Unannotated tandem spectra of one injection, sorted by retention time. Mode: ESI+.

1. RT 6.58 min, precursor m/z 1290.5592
m/z	norm. int.
110.0711	46
120.0787	100
121.0835	30
129.0996	51
136.0736	29
141.0993	31
201.0851	26
216.0961	31
266.1684	28
284.1242	28
338.1410	27
539.2706	25
654.5866	30
666.3383	26
686.3700	24
687.6064	36
694.8757	27
1193.9032	31

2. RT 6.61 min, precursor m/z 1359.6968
m/z	norm. int.
103.0559	35
110.0694	37
120.0798	73
129.1015	76
136.0741	100
204.0895	35
226.1532	37
266.1172	31
266.1558	39
426.2317	33
550.3097	31
550.4827	33
555.6971	35
683.1161	31
687.8720	31
688.1105	31
694.3466	33
694.6001	31

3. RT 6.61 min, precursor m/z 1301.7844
m/z	norm. int.
110.0702	39
120.0790	100
129.1007	52
136.0739	29
137.0766	20
169.0950	23
183.1465	22
185.1275	19
226.1181	26
258.1065	17
266.1563	17
284.1231	25
634.0701	19
634.3132	18
659.0839	24
659.3360	26
687.6140	17
844.8683	16

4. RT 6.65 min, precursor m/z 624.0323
m/z	norm. int.
477.9894	6
540.0046	14
558.0153	4
622.0275	100

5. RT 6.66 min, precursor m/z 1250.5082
m/z	norm. int.
110.0698	36
120.0792	100
121.0797	28
129.1012	38
136.0769	28
157.1342	22
183.1532	22
187.1482	22
200.1355	21
217.0781	26
276.1310	19
284.1254	33
550.0851	21
552.0753	24
634.3156	24
666.0847	28
694.3517	20
1036.6157	21

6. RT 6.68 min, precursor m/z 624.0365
m/z	norm. int.
393.9699	4
477.9874	6
540.0052	14
558.0139	5
622.0281	100

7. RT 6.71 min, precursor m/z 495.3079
m/z	norm. int.
146.9960	12
184.8936	11
189.1257	11
242.1202	12
250.8941	12
265.9358	11
271.9871	11
289.9289	12
299.2127	16
300.0499	12
302.8835	10
313.2015	10
314.9580	12
339.0635	12
390.9986	11
404.2092	11
448.2368	10
495.3040	100

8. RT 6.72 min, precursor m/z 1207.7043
m/z	norm. int.
110.0720	48
120.0791	100
129.1015	71
157.0956	23
157.1321	24
199.1849	22
201.0849	21
201.1217	22
209.1009	28
240.1392	26
284.1279	28
523.8655	28
555.4963	24
659.3268	30
689.4023	23
722.6148	22
990.4911	25
1191.0535	23

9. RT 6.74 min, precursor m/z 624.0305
m/z	norm. int.
477.9872	6
540.0051	14
558.0137	5
622.0276	100

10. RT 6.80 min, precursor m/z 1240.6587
m/z	norm. int.
120.0792	100
129.1013	62
136.0765	73
183.1456	38
235.1060	39
245.1319	27
258.1191	27
284.1183	37
286.1365	28
298.1317	29
449.1841	29
527.2825	31
546.6935	33
659.0892	40
703.3611	29
948.4434	28
972.2372	33
1127.7374	29

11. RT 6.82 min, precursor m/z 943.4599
m/z	norm. int.
110.0696	32
120.0798	62
129.1003	58
136.0744	100
159.0885	50
197.1230	28
199.1053	27
201.1227	29
209.0969	31
212.1051	27
215.1393	54
226.0830	28
229.1207	30
272.1656	30
300.1531	28
476.2850	27
786.4462	31
817.3083	29

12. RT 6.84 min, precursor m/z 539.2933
m/z	norm. int.
91.0580	8
157.1006	8
175.1609	8
258.2099	8
324.9612	8
330.9440	8
365.9931	9
401.9955	10
404.9297	8
410.0963	8
422.9474	8
426.9105	8
435.5314	8
452.2570	8
483.2570	8
495.3108	11
502.7482	8
539.2953	100

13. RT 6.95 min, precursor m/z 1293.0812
m/z	norm. int.
120.0811	67
129.1010	26
133.0610	21
218.1485	21
229.0809	37
242.1505	20
244.0925	100
246.1050	45
278.1125	26
319.1971	25
353.1772	20
357.1413	73
375.1259	21
458.1844	22
470.2259	54
488.2121	22
500.2297	22
571.2665	26

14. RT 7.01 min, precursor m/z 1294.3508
m/z	norm. int.
120.0797	36
129.1015	21
133.0615	23
201.0886	15
201.1229	22
227.0647	17
228.1342	17
229.0814	38
242.1513	18
244.0924	100
246.1078	33
250.1131	19
343.1559	16
357.1397	56
357.1761	29
450.2356	17
470.2239	35
571.2657	29

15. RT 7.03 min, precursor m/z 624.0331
m/z	norm. int.
540.0056	13
558.0143	5
622.0290	100
624.0303	4

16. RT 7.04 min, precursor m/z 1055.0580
m/z	norm. int.
114.0521	33
120.0819	46
129.0669	30
129.1022	46
133.0592	31
136.0746	54
172.0762	29
229.0837	84
244.0925	100
246.1055	76
258.1146	29
259.0867	31
357.1395	58
470.2207	79
471.2301	30
489.1967	40
955.4696	34
956.4727	29

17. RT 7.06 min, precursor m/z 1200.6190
m/z	norm. int.
120.0796	77
129.1010	33
136.0748	27
201.0875	27
218.1461	33
219.0724	23
229.0808	38
242.1500	24
244.0933	100
246.1099	42
258.1046	21
319.1948	25
357.1406	61
470.2254	42
471.2185	23
488.2161	24
571.2740	23
1165.1176	21

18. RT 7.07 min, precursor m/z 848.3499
m/z	norm. int.
110.0704	71
120.0788	72
129.1003	100
136.0743	89
142.0507	27
159.0880	49
170.1403	27
173.1272	29
183.1458	28
185.1293	31
209.1026	29
213.0878	27
230.1166	26
244.0890	32
270.1393	27
451.2242	32
562.3019	26
607.2775	29

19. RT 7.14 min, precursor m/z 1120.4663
m/z	norm. int.
120.0806	77
129.1000	41
136.0743	52
215.1388	38
218.1481	39
226.0799	43
228.1346	40
229.0816	74
244.0912	100
258.1100	41
273.1256	37
340.1554	41
357.1384	82
357.1800	48
374.1684	35
458.1786	35
470.2247	39
709.3359	42

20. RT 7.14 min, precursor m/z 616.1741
m/z	norm. int.
313.1503	7
325.1503	3
326.1534	4
359.7492	3
389.9840	4
402.8180	3
430.8674	3
468.8195	3
498.1473	4
499.1537	3
501.1700	3
547.2850	4
555.1556	4
557.1624	41
558.1624	16
559.1624	6
614.1733	7
616.1740	100

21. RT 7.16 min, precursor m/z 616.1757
m/z	norm. int.
129.1001	2
498.1473	5
499.1542	2
555.1664	4
557.1627	45
558.1647	17
559.1671	4
614.1774	10
616.1754	100

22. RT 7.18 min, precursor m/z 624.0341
m/z	norm. int.
477.9886	5
540.0052	16
558.0132	5
622.0277	100
624.0346	4

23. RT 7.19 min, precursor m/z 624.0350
m/z	norm. int.
477.9884	6
540.0062	13
622.0284	100

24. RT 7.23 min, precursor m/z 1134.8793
m/z	norm. int.
110.0710	30
120.0791	43
129.1023	100
136.0734	48
138.0533	27
169.0913	30
186.0813	34
200.1380	35
204.0846	44
217.0804	27
229.1164	40
244.0916	33
424.2651	29
479.2579	30
602.8332	26
616.1820	28
625.3314	36
751.0078	32

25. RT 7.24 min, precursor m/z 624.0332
m/z	norm. int.
477.9886	6
540.0057	15
558.0153	4
622.0284	100

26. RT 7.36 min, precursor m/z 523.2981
m/z	norm. int.
123.1196	14
190.9447	14
213.9637	17
242.9850	16
344.8636	15
357.2771	14
372.3869	19
393.9754	14
397.4355	17
413.4321	15
425.3083	15
439.0732	19
456.1040	14
469.4487	16
469.9965	15
481.3321	16
483.3067	14
523.3013	100

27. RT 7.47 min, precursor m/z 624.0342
m/z	norm. int.
393.9697	4
477.9905	5
540.0059	14
558.0144	6
622.0278	100
624.0305	4

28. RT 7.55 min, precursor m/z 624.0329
m/z	norm. int.
477.9879	6
540.0051	12
622.0285	100

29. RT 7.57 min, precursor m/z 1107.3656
m/z	norm. int.
120.0797	70
136.0745	74
171.1140	39
183.1474	41
242.1486	42
244.0916	44
298.2120	37
314.1152	41
315.1282	56
326.1714	100
429.1821	35
454.2310	37
574.3167	34
737.3845	58
741.3157	35
850.4678	62
963.5435	42
1034.5842	45

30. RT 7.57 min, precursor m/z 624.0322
m/z	norm. int.
540.0058	14
558.0152	5
622.0288	100

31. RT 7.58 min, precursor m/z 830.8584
m/z	norm. int.
110.0705	44
120.0787	100
129.1002	77
136.0745	95
143.1176	45
157.1327	44
159.0928	50
171.1113	43
183.1480	45
200.1452	49
241.0792	39
242.1507	37
284.1955	64
315.1260	58
326.1732	51
343.2001	43
428.2117	46
737.3840	46

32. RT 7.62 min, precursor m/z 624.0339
m/z	norm. int.
477.9889	5
540.0063	14
558.0154	6
622.0289	100

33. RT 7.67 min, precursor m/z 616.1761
m/z	norm. int.
276.8037	4
384.7978	4
416.9930	4
417.9811	4
419.4594	5
441.8343	4
498.1559	6
539.7520	5
555.1756	5
556.1752	7
557.1621	56
558.1636	20
559.1625	4
575.2854	5
594.3172	4
604.8287	4
614.1741	15
616.1751	100

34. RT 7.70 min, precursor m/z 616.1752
m/z	norm. int.
110.0714	6
444.8053	4
459.7882	5
471.1149	4
496.1391	4
497.0083	4
499.1375	5
503.0564	4
543.1531	7
545.0220	4
555.1645	4
556.1710	5
557.1627	62
558.1633	22
559.1620	5
614.1744	7
614.2528	4
616.1740	100

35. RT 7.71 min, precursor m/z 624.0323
m/z	norm. int.
477.9883	5
540.0037	11
558.0150	5
622.0286	100

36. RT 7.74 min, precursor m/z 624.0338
m/z	norm. int.
477.9894	6
540.0068	15
558.0179	4
622.0291	100

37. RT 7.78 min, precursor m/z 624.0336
m/z	norm. int.
477.9873	7
540.0057	15
558.0150	4
622.0287	100

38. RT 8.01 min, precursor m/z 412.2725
m/z	norm. int.
119.0859	46
161.1376	45
215.1738	70
221.1469	50
226.0094	56
227.1958	56
250.0346	46
264.1023	50
274.0295	54
301.1682	49
310.0329	50
326.8515	47
329.2089	47
356.2926	47
357.2836	100
358.2770	56
371.0635	47
374.9071	65

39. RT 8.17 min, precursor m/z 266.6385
m/z	norm. int.
104.1063	25
112.9896	38
118.9203	40
124.9999	35
130.9998	19
135.9258	11
136.9297	62
154.9412	13
162.9460	36
163.0156	17
166.0627	11
172.9457	14
176.9569	10
180.9566	20
184.0724	100
192.9527	16
198.9681	29
253.0680	13

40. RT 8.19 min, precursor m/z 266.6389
m/z	norm. int.
104.1060	92
112.9881	50
118.9183	55
125.0023	24
130.9977	18
136.9306	71
148.0355	17
154.9406	26
162.9464	44
163.9541	29
180.9572	43
184.0719	100
186.0808	30
192.9586	42
210.9687	32
228.9842	27
240.0982	27
258.0375	32

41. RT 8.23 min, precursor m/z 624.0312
m/z	norm. int.
477.9885	5
540.0043	13
622.0288	100

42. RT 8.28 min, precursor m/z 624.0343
m/z	norm. int.
477.9875	5
540.0068	15
558.0155	5
622.0286	100

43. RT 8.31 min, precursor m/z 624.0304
m/z	norm. int.
477.9855	5
540.0051	12
558.0159	5
622.0297	100

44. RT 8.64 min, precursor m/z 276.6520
m/z	norm. int.
104.1058	30
112.9902	44
118.9196	22
124.9995	27
131.0018	12
135.9201	15
136.9286	20
149.0300	12
154.9417	22
162.9439	35
166.0637	22
172.9540	13
180.9536	31
184.0733	100
192.9584	13
198.9651	19
208.0019	12
210.9717	15

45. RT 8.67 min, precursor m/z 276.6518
m/z	norm. int.
104.1078	34
112.9900	34
118.9201	32
124.9944	20
139.0306	15
158.0376	26
162.9485	34
166.0621	24
172.9319	14
173.9200	13
180.9567	38
184.0719	100
195.9299	14
210.9406	16
210.9713	19
240.9913	15
248.1247	18
263.9307	14

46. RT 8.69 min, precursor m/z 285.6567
m/z	norm. int.
104.1067	65
112.9894	40
118.9195	47
124.9987	26
136.9303	99
139.0353	13
154.9411	37
162.9458	54
172.9512	17
180.9579	23
181.0336	13
181.9628	12
184.0726	100
185.0684	13
192.9572	36
210.9676	33
222.0204	14
240.1023	16

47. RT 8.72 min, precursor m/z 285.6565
m/z	norm. int.
104.1066	63
112.9901	52
118.9196	33
124.9981	25
136.9299	89
154.9408	35
162.9453	62
163.0118	21
163.9497	30
166.0591	13
172.9517	25
180.9582	39
181.0271	14
184.0726	100
192.9566	53
198.9682	31
210.9683	34
222.9986	13

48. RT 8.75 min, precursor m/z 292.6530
m/z	norm. int.
104.1044	38
112.9891	11
125.0000	20
136.9311	46
154.9403	10
162.9471	38
166.0622	13
180.9579	28
184.0733	100
192.9572	29
198.9648	27
210.9679	23
222.9945	14
226.0154	12
228.9718	10
236.9903	11
241.0083	19
247.1047	10

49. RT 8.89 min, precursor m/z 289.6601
m/z	norm. int.
98.9846	16
104.1062	24
112.9897	18
118.9206	31
136.9303	28
154.9409	14
162.9449	27
174.9541	14
180.9567	25
184.0715	100
192.9564	20
196.9316	15
198.9715	21
210.9670	18
239.9948	17
240.0300	16
240.0965	21
258.0214	13

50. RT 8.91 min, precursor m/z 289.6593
m/z	norm. int.
104.1061	44
112.9883	40
118.9201	35
119.9275	23
124.9989	35
131.0047	22
136.9297	51
154.9357	20
162.9474	43
165.0006	19
170.9166	20
180.9552	27
181.0213	22
184.0732	100
192.9588	22
226.0131	24
228.9764	25
240.0953	32

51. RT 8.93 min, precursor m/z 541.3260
m/z	norm. int.
104.1052	26
146.9808	22
184.0726	6
339.2890	26
340.2885	4
485.2636	100
486.2637	14

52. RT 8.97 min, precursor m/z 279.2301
m/z	norm. int.
104.1057	64
105.1110	14
110.9733	14
112.9900	34
118.9190	16
125.0005	22
136.9302	100
139.0298	17
154.9415	40
162.9452	45
166.0618	16
174.9467	28
180.9535	16
184.0714	65
192.9569	60
193.9321	15
210.9664	30
226.9424	14

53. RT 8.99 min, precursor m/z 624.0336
m/z	norm. int.
455.9878	4
477.9912	8
540.0050	13
558.0163	4
622.0294	100
624.0322	4

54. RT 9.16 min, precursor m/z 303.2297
m/z	norm. int.
66.9837	16
89.0466	13
107.0827	21
118.9199	21
124.9959	20
136.0802	13
136.9283	100
140.9876	14
154.9430	16
180.9574	19
184.0733	37
190.9650	15
192.9558	26
210.9687	19
228.9751	14
256.0037	14
267.9856	20
301.6691	15

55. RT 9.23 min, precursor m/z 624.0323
m/z	norm. int.
477.9883	6
540.0057	17
558.0157	4
622.0292	100

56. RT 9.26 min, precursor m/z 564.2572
m/z	norm. int.
136.9312	15
210.9678	31
219.9675	11
228.9769	11
326.0531	12
353.0953	15
440.2171	14
459.2195	66
459.7131	23
460.2148	16
468.2212	19
468.7154	11
477.2229	100
478.2258	22
479.2386	11
495.2321	35
496.7691	11
534.2490	23

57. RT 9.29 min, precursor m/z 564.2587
m/z	norm. int.
136.9288	31
154.9370	13
192.9586	20
210.9660	15
267.9880	12
286.0041	11
341.2444	12
344.0913	17
421.2121	12
459.2191	85
460.2180	31
468.2231	18
468.7195	12
477.2268	100
478.2265	15
481.2212	13
534.2521	31
535.2476	12

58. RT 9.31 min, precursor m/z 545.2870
m/z	norm. int.
104.1069	22
146.9806	20
184.0719	69
192.9515	11
195.0038	20
207.9990	27
290.9335	22
341.3052	66
342.3110	15
443.2515	28
459.2169	43
461.2639	100
462.2648	11
477.2284	45
478.2311	15
485.2627	21
487.2826	20
495.2431	19

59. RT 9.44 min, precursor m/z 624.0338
m/z	norm. int.
477.9897	6
540.0054	13
558.0189	4
622.0286	100

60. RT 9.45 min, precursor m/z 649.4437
m/z	norm. int.
129.1012	6
131.0775	5
152.1440	6
155.0842	5
211.1118	5
215.1417	5
244.9281	5
291.1369	5
386.1188	5
413.9334	6
467.3474	5
472.2651	5
512.2313	6
537.5169	7
579.6740	5
586.2595	6
637.7858	5
649.4448	100

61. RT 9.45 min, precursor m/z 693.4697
m/z	norm. int.
197.1354	9
232.9283	11
257.2390	10
347.6676	9
349.2168	9
466.4839	10
472.9876	11
538.4725	11
546.4080	10
547.7905	9
553.5209	10
557.3953	10
586.0500	9
601.4664	13
601.9498	10
605.2159	9
681.3430	10
693.4684	100

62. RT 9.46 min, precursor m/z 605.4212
m/z	norm. int.
113.0649	6
184.0449	6
268.0921	7
394.0587	6
459.2213	9
477.2291	17
482.0507	7
495.2353	6
502.9968	7
505.6668	7
511.6726	6
525.0256	6
532.1453	6
533.7994	6
538.3890	8
562.2781	6
593.7450	6
605.4235	100

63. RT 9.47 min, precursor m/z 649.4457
m/z	norm. int.
136.0654	8
206.0329	8
252.0463	7
304.1145	7
353.0503	10
398.9450	8
424.0987	9
431.0948	7
451.0604	9
451.8216	9
452.8502	7
454.2828	8
525.4543	8
566.7183	9
576.5202	8
577.9451	8
594.0360	9
649.4489	100

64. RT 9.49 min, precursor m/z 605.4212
m/z	norm. int.
104.1060	14
136.9328	7
149.0154	7
305.3478	9
315.9232	7
319.7766	6
386.0521	6
426.9231	7
459.2138	10
477.2220	15
487.9677	7
494.6907	8
495.2317	11
503.2242	8
519.9986	7
533.8499	7
562.3090	7
605.4207	100

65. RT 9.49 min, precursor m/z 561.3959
m/z	norm. int.
192.9585	6
295.0277	5
295.9274	5
297.2195	5
335.0846	5
336.6822	5
342.0092	5
403.3456	6
406.2687	6
411.0524	5
440.0374	5
459.2201	7
469.7423	5
473.4766	5
475.2095	6
477.2271	13
543.3508	5
561.3970	100

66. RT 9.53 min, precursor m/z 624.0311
m/z	norm. int.
455.9874	4
477.9889	6
540.0048	17
558.0160	5
622.0283	100

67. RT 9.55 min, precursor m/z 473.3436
m/z	norm. int.
149.9548	4
173.1310	5
199.1497	4
215.1388	4
230.1090	5
239.9638	5
306.3539	4
339.9881	4
342.9302	4
343.3062	4
347.1223	5
348.6740	4
351.1385	4
357.9324	4
400.8516	4
407.1118	4
444.3651	4
473.3427	100

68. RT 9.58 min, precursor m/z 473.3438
m/z	norm. int.
136.9338	6
185.0076	8
201.9654	7
205.8960	6
219.1744	6
242.9936	7
250.9860	7
295.8661	7
317.1912	8
326.8768	6
333.9965	7
335.1942	7
390.8757	7
390.9914	6
416.9041	7
442.5003	6
451.4075	7
473.3437	100

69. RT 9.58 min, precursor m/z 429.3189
m/z	norm. int.
147.1145	6
184.0737	15
213.1671	7
244.9220	6
248.1250	6
255.1748	6
256.9040	6
263.0523	6
284.0159	7
317.1877	6
329.0032	7
338.8589	7
338.8918	7
339.2189	7
339.8524	6
341.2407	7
427.3805	6
429.3182	100

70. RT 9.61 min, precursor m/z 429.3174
m/z	norm. int.
149.0957	20
177.9671	12
222.0210	12
223.9230	11
321.2115	26
322.0873	11
327.0352	13
339.2182	21
340.2376	11
352.0754	12
367.1901	11
368.0337	12
368.7250	11
418.8814	12
422.2118	11
426.3564	11
427.3460	15
429.3150	100

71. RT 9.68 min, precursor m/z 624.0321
m/z	norm. int.
477.9862	5
540.0040	13
558.0137	4
622.0292	100

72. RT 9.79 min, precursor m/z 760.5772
m/z	norm. int.
86.0929	15
126.0008	13
184.0714	100
185.1644	13
424.2056	15
427.9028	13
445.4063	13
472.8277	14
525.3043	13
529.0697	13
535.8389	13
550.7993	15
558.0958	15
586.6816	14
681.4783	13
708.9903	14
712.3752	13
747.9143	13

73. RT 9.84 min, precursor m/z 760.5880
m/z	norm. int.
135.0884	9
143.0821	9
179.0892	9
184.0717	100
185.0735	21
201.0934	9
243.1093	9
288.1527	9
298.1021	8
325.1984	12
369.7037	8
395.7950	10
403.1739	9
468.2426	9
656.3496	9
698.9937	11
701.3160	9
760.5966	10

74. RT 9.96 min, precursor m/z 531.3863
m/z	norm. int.
135.1185	11
204.9688	11
292.9667	14
296.1913	11
325.1590	11
335.9268	10
339.9036	14
340.3955	13
343.3112	31
367.3503	11
375.0112	11
377.0450	10
407.1881	11
415.1826	13
416.3351	11
437.1949	11
442.0229	11
531.3837	100

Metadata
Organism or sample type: Mus musculus
MS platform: maXis
Preparation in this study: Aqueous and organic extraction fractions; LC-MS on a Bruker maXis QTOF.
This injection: extract: aqueous
Project: Mouse dataset
Keywords: Mouse
